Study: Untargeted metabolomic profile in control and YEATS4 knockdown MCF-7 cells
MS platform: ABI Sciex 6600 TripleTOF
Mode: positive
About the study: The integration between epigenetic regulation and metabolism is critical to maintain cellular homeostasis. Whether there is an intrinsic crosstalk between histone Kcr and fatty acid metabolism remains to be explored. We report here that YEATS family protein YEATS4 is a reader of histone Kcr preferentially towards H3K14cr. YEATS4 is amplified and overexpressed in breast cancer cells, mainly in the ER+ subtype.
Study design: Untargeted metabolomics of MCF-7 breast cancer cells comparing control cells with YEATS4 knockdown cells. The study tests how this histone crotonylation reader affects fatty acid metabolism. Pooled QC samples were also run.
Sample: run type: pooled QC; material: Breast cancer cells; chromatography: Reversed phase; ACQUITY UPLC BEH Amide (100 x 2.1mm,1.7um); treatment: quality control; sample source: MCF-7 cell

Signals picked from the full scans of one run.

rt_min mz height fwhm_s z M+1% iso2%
2.06 854.606 7.5e3 5 - - -
2.06 171.154 3.1e3 6 - - -
2.06 876.680 3.0e3 4 1 64 -
2.06 608.405 1.9e3 8 1 47 -
2.06 314.354 1.5e3 4 - - -
2.07 818.605 8.0e3 3 1 72 -
2.07 868.623 1.6e3 5 - - -
2.08 848.652 9.4e3 4 1 62 -
2.08 828.588 7.8e3 5 1 43 -
2.08 842.604 7.7e3 4 1 56 -
2.08 850.667 6.9e3 6 1 52 -
2.08 263.096 2.4e3 13 - - -
2.08 806.129 2.1e3 5 - - -
2.09 826.665 3.1e3 4 1 39 -
2.10 802.570 9.2e3 3 1 55 -
2.10 244.199 3.7e3 4 - - -
2.12 649.543 4.4e3 4 - - -
2.12 784.214 3.5e3 5 - - -
2.12 651.558 1.8e3 5 - - -
2.13 625.545 1.1e4 4 1 37 24
2.14 796.559 1.2e4 3 1 49 -
2.14 756.269 8.4e3 4 - - -
2.14 623.530 4.9e3 4 1 52 -
2.14 597.512 3.7e3 7 1 43 -
2.15 510.471 4.4e3 9 1 45 18
2.15 599.527 3.7e3 6 - - -
2.15 621.516 1.6e3 3 - - -
2.16 737.524 1.2e4 4 - - -
2.16 604.568 1.6e3 6 - - -
2.16 652.437 1.6e3 10 1 54 -
2.16 766.068 1.6e3 4 - - -
2.17 730.336 1.3e4 4 - - -
2.17 728.332 6.3e3 7 - - -
2.17 729.320 5.0e3 4 - - -
2.17 751.052 2.5e3 3 - - -
2.17 744.074 2.2e3 5 - - -
2.17 476.328 1.6e3 6 - - -
2.17 595.502 1.6e3 6 - - -
2.18 184.079 4.7e3 6 - - -
2.18 298.359 2.8e3 9 - - -
